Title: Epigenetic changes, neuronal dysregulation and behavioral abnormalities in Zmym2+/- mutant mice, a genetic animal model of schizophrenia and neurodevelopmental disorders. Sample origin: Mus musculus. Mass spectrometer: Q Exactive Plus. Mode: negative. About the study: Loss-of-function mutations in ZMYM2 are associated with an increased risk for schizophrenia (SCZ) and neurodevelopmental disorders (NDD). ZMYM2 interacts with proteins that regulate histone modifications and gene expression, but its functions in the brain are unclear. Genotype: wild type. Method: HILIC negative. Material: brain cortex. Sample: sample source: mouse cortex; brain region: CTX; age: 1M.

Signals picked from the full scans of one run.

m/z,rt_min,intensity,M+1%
279.127,2.86,5.5e5,-
283.030,2.86,2.8e5,-
362.238,2.86,6.2e5,-
346.145,2.86,2.0e5,-
76.970,2.88,7.2e5,-
149.995,2.88,2.9e5,-
94.981,2.88,4.8e5,-
95.997,2.88,4.2e5,-
363.241,2.88,1.5e5,-
88.043,2.89,4.2e5,-
451.284,2.89,3.4e5,-
435.289,2.89,7.2e5,23
154.062,2.89,2.6e5,-
88.045,2.89,1.9e5,-
76.970,2.89,1.0e6,-
94.981,2.89,5.6e5,-
117.075,2.90,1.1e6,3
449.268,2.91,2.0e5,27
116.075,2.91,1.4e5,-
291.200,2.91,1.2e5,-
158.912,2.91,7.9e5,-
249.977,2.92,2.3e5,-
339.201,2.92,2.1e5,-
117.075,2.92,1.4e6,11
95.997,2.92,3.8e5,-
127.015,2.92,1.3e5,-
99.009,2.93,1.6e5,-
182.029,2.93,1.4e5,-
407.258,2.93,1.3e6,25
423.252,2.93,5.3e5,26
87.009,2.93,4.4e5,-
433.274,2.93,3.0e5,36
76.970,2.93,1.0e6,-
277.185,2.93,1.5e5,-
94.981,2.94,5.9e5,-
251.096,2.94,3.1e5,12
325.185,2.94,6.9e5,20
198.075,2.94,1.2e5,-
453.106,2.95,9.4e5,18
311.169,2.95,8.9e5,19
295.122,2.95,5.2e5,19
122.976,2.95,2.4e5,-
136.937,2.95,1.4e5,-
215.040,2.96,8.4e5,6
315.104,2.96,4.6e5,14
173.018,2.96,3.5e5,-
452.110,2.96,2.5e5,-
94.981,2.97,6.7e5,-
126.003,2.97,1.5e5,-
188.021,2.97,1.9e5,-
76.970,2.97,1.2e6,-
200.989,2.97,4.5e5,-
95.997,2.97,4.1e5,-
297.153,2.98,3.7e5,26
393.085,2.99,2.7e5,-
557.302,2.99,1.7e5,25
75.009,2.99,1.4e5,-
160.912,3.00,7.2e5,-
94.981,3.00,6.6e5,-
73.029,3.00,2.6e5,-
94.981,3.01,6.2e5,-
367.359,3.01,2.0e5,34
246.940,3.01,1.9e5,-
155.947,3.02,8.5e5,15
173.958,3.02,8.3e5,-
212.065,3.02,4.8e5,-
285.047,3.02,3.8e5,-
152.044,3.02,2.7e5,-
188.970,3.02,2.3e5,-
156.944,3.02,5.6e5,-
174.955,3.02,5.5e5,-
208.073,3.02,2.6e5,-
75.009,3.02,1.2e5,-
95.997,3.03,5.4e5,-
187.973,3.03,3.2e5,-
169.963,3.03,2.0e5,-
341.109,3.03,1.5e5,-
136.937,3.03,1.4e5,-
114.056,3.03,9.1e5,-
127.015,3.03,1.8e5,-
76.970,3.04,9.5e5,-
95.997,3.04,5.5e5,-
253.021,3.04,3.4e5,-
183.018,3.04,2.6e5,-
127.015,3.04,1.8e5,-
174.962,3.04,1.4e5,-
365.343,3.05,5.0e5,28
339.327,3.05,3.3e5,22
112.986,3.05,4.3e5,-
128.035,3.06,7.9e5,-
146.082,3.06,6.6e5,-
73.029,3.06,2.7e5,-
233.924,3.06,1.2e5,-
141.017,3.06,1.0e6,-
167.021,3.06,1.3e5,-
511.304,3.06,1.2e5,-
150.042,3.07,7.8e5,13
364.088,3.07,2.7e5,-
416.270,3.07,1.4e5,-
337.312,3.07,1.5e6,24
355.265,3.07,8.5e5,35
359.296,3.07,8.4e5,26
283.088,3.07,8.0e5,14
435.136,3.07,3.1e5,-
357.280,3.07,5.5e5,27
102.056,3.07,3.7e5,-
196.143,3.07,3.4e5,-
184.025,3.07,1.9e5,-
228.161,3.07,1.6e5,-
170.960,3.07,1.6e5,-
319.228,3.08,2.9e5,-
333.280,3.08,5.9e5,-
311.296,3.08,5.8e5,-
480.285,3.08,1.5e5,-
128.035,3.09,1.5e6,-
409.237,3.09,8.5e5,-
335.296,3.09,2.5e5,-
191.181,3.09,2.4e5,-
177.165,3.09,1.7e5,-
160.062,3.09,1.5e5,-
327.815,3.09,1.4e5,-
412.211,3.09,1.3e5,-
229.196,3.10,5.7e5,-
326.658,3.10,5.5e5,-
555.274,3.10,4.6e5,40
501.198,3.10,3.9e5,-
81.810,3.10,2.8e5,-
413.268,3.10,2.0e5,-
220.119,3.10,1.3e5,-
78.724,3.10,1.8e5,-
297.138,3.11,4.7e5,-
327.805,3.11,3.8e5,-
410.240,3.11,3.0e5,-
312.299,3.11,2.6e5,-
249.186,3.11,2.2e5,-
653.457,3.11,1.6e5,-
197.155,3.11,6.3e5,-
485.122,3.11,4.4e5,-
297.281,3.11,2.9e5,-
509.289,3.11,4.3e5,-
531.273,3.11,2.5e5,-
301.956,3.11,1.8e5,-
304.218,3.12,7.9e5,-
483.273,3.12,3.1e5,-
303.572,3.12,2.9e5,-
73.118,3.12,2.6e5,-
297.223,3.12,2.1e5,-
76.060,3.12,1.6e5,-
304.251,3.12,5.2e5,-
325.217,3.12,3.5e5,-
302.891,3.12,3.3e5,-
205.196,3.12,3.2e5,-
215.115,3.12,2.3e5,-
299.260,3.12,2.1e5,-
303.743,3.13,1.3e6,21
75.810,3.13,1.1e6,-
241.145,3.13,6.7e5,-
451.090,3.13,6.6e5,-
477.198,3.13,4.4e5,-
102.056,3.13,4.2e5,-
302.896,3.13,3.3e5,-
242.080,3.13,8.1e5,-
94.981,3.13,5.2e5,-
422.099,3.14,1.5e6,-
295.265,3.14,6.9e5,-
297.244,3.14,5.8e5,-
282.801,3.14,5.6e5,-
461.254,3.14,5.5e5,-
508.073,3.14,5.0e5,-
629.457,3.14,4.8e5,-
292.891,3.14,2.8e5,-
174.089,3.14,2.6e5,-
70.817,3.14,2.4e5,-
157.013,3.14,2.0e5,-
365.268,3.14,6.3e5,-
70.313,3.14,5.0e5,-
100.040,3.14,4.3e5,-
271.228,3.14,3.9e5,-
283.725,3.14,3.9e5,-
316.117,3.14,3.4e5,-
224.057,3.14,2.4e5,-
363.252,3.14,1.2e6,-
607.472,3.15,2.3e5,-
72.984,3.15,2.2e5,-
280.790,3.15,9.6e5,24
135.026,3.15,6.2e5,-
281.704,3.16,6.9e5,-
73.119,3.16,3.0e5,-
281.712,3.16,2.8e5,-
268.236,3.16,3.6e5,-
278.221,3.16,3.5e5,-
364.255,3.17,2.9e5,-
149.047,3.17,2.8e5,-
309.026,3.17,2.2e5,-
187.973,3.17,1.4e5,-
338.240,3.17,2.9e5,-
90.986,3.17,2.2e5,-
239.077,3.17,1.7e5,-
306.064,3.18,2.2e5,-
295.228,3.18,1.9e5,-
392.134,3.18,1.7e5,-
95.996,3.18,3.9e5,-
120.012,3.18,1.3e5,-
220.009,3.18,8.5e5,-
137.038,3.18,3.7e5,-
149.995,3.18,1.8e5,-
365.090,3.18,1.7e5,-
255.496,3.18,1.5e5,-
93.022,3.18,1.2e5,-
337.236,3.19,1.2e6,-
288.083,3.19,1.1e6,-
254.837,3.19,9.8e5,18
255.626,3.19,6.8e5,-
137.036,3.19,5.6e5,-
294.055,3.19,4.9e5,-
309.171,3.19,3.9e5,-
249.186,3.19,3.2e5,-
255.634,3.19,2.6e5,-
413.254,3.19,2.0e5,-
254.970,3.19,1.9e5,-
312.083,3.19,1.5e5,-
449.203,3.19,3.3e5,-
284.224,3.19,1.8e5,-
180.060,3.19,1.7e5,-
133.016,3.19,1.6e5,-
251.202,3.20,3.5e5,-
269.213,3.20,2.6e5,-
342.266,3.20,2.6e5,-
213.009,3.20,1.3e5,-
73.029,3.21,3.5e5,-
351.221,3.21,1.8e5,-
166.077,3.21,1.6e5,-
126.003,3.21,1.6e5,-
73.119,3.21,1.6e5,-
116.035,3.21,1.4e5,-
241.218,3.21,1.1e6,16
154.062,3.21,9.6e5,-
363.074,3.21,5.4e5,17
391.069,3.21,4.3e5,-
103.055,3.21,2.1e5,-
94.981,3.21,5.5e5,-
343.228,3.21,5.1e5,36
135.039,3.21,4.5e5,-
390.073,3.21,1.4e5,-
212.004,3.21,1.3e5,-
163.868,3.21,1.3e5,-
239.202,3.21,1.2e5,-
164.275,3.21,1.2e5,-
231.045,3.22,1.3e5,-
135.037,3.22,1.4e6,-
135.040,3.22,3.1e5,-
439.091,3.22,2.3e5,-
362.078,3.22,2.2e5,-
322.093,3.23,2.1e5,-
451.074,3.23,1.9e5,-
75.009,3.23,1.5e5,-
485.121,3.23,1.3e5,-
135.026,3.23,1.3e6,-
127.051,3.23,9.4e5,-
225.186,3.23,4.1e5,23
72.009,3.23,2.8e5,-
135.041,3.23,2.0e5,-
99.009,3.24,1.3e5,-
97.988,3.25,1.0e6,-
209.067,3.25,1.4e5,-
110.976,3.26,6.3e5,-
95.997,3.26,4.1e5,-
239.040,3.26,1.3e5,-
130.062,3.26,3.0e5,-
213.186,3.26,2.0e5,-
285.072,3.26,1.8e5,-
206.050,3.26,1.4e5,-
122.976,3.26,3.0e5,-
87.009,3.26,1.8e5,-
236.106,3.27,9.1e5,15
155.947,3.27,8.8e5,-
173.958,3.27,7.8e5,-
200.990,3.27,3.5e5,-
299.260,3.27,2.0e5,-
174.059,3.27,1.3e5,-
127.051,3.27,1.1e6,8
146.966,3.27,6.5e5,-
217.035,3.27,3.6e5,-
187.973,3.27,3.1e5,18
73.029,3.27,2.7e5,-
170.960,3.27,1.6e5,-
136.937,3.27,1.5e5,-
312.051,3.27,1.2e5,-
221.155,3.28,5.7e5,14
188.971,3.28,2.4e5,-
101.024,3.28,1.9e5,-
97.988,3.28,9.6e5,5
134.000,3.28,3.2e5,-
448.052,3.28,1.6e5,-
94.981,3.29,6.8e5,-
95.997,3.29,3.5e5,-
425.094,3.29,3.1e5,-
292.892,3.29,2.8e5,-
129.056,3.29,1.7e5,-
208.069,3.29,1.4e5,-
156.952,3.29,1.2e5,-
285.047,3.29,3.4e5,-
253.021,3.29,3.0e5,-
297.244,3.29,2.7e5,-
136.007,3.29,1.9e5,-
233.924,3.29,1.8e5,-
169.963,3.29,2.0e5,-
174.955,3.30,6.1e5,-
232.925,3.30,1.0e6,-
130.051,3.30,9.2e5,-
173.958,3.30,9.2e5,-
156.944,3.30,5.6e5,-
128.035,3.31,1.3e5,-
295.228,3.31,2.0e5,-
136.937,3.31,1.5e5,-
420.126,3.31,1.4e5,-
234.922,3.31,1.3e5,-
280.200,3.31,1.2e5,-
94.981,3.32,5.8e5,-
427.323,3.32,1.6e5,44
279.197,3.33,6.2e5,-
246.940,3.33,2.2e5,-
277.145,3.33,1.9e5,-
325.033,3.33,1.4e5,-
73.029,3.33,2.7e5,-
75.009,3.33,1.4e5,-
97.988,3.34,9.1e5,-
243.045,3.34,1.8e5,-
185.155,3.34,1.4e5,-
123.057,3.34,1.2e5,-
128.035,3.35,2.2e5,-
471.106,3.36,2.1e5,-
161.082,3.36,2.5e5,-
303.050,3.36,1.7e5,-
174.962,3.36,1.5e5,-
561.126,3.36,1.4e5,-
95.997,3.37,3.5e5,-
139.019,3.37,2.0e5,-
170.044,3.37,1.7e5,-
105.019,3.37,1.5e5,-
468.105,3.38,1.3e6,-
349.077,3.38,8.3e5,-
330.070,3.38,6.3e5,-
171.139,3.38,3.4e5,-
573.111,3.38,2.1e5,30
270.065,3.38,1.6e5,-
437.075,3.38,1.4e5,-
535.154,3.38,1.3e6,23
268.071,3.38,1.1e6,-
266.649,3.38,4.0e5,-
180.034,3.38,2.7e5,-
638.256,3.38,1.8e5,31
267.495,3.39,2.8e5,-
73.029,3.39,2.6e5,-
263.058,3.39,2.3e5,-
94.981,3.39,5.9e5,-
121.030,3.39,1.3e5,-
136.937,3.40,1.7e5,-
95.997,3.41,3.1e5,-
350.081,3.41,1.4e5,-
157.124,3.41,1.1e6,-
89.024,3.41,7.7e5,-
394.105,3.41,5.8e5,-
159.078,3.41,2.9e5,15
75.009,3.41,2.1e5,-
94.981,3.42,5.4e5,-
335.080,3.42,3.8e5,-
130.087,3.42,3.6e5,-
71.014,3.42,1.9e5,-
206.013,3.42,1.8e5,-
131.071,3.42,1.8e5,-
409.080,3.42,1.2e6,15
315.197,3.42,3.1e5,29
451.090,3.42,2.7e5,25
233.118,3.43,2.8e5,22
333.208,3.43,3.3e5,29
408.084,3.43,3.3e5,-
351.218,3.43,2.9e5,27
122.976,3.44,2.5e5,-
171.103,3.44,2.5e5,-
129.019,3.44,2.3e5,-
99.009,3.44,1.5e5,-
142.999,3.44,1.4e5,-
145.087,3.44,3.4e5,9
73.029,3.44,2.7e5,-
75.009,3.44,4.4e5,-
114.020,3.44,1.2e5,-
117.056,3.45,3.5e5,-
122.976,3.45,2.0e5,-
136.937,3.46,1.4e5,-
393.067,3.46,2.0e5,18
158.912,3.47,7.7e5,4
352.052,3.47,5.1e5,-
289.056,3.47,3.9e5,12
346.987,3.47,5.2e5,-
116.051,3.47,2.1e5,-
131.071,3.48,7.1e5,8
259.955,3.48,5.1e5,-
213.964,3.48,3.6e5,12
134.000,3.48,2.8e5,-
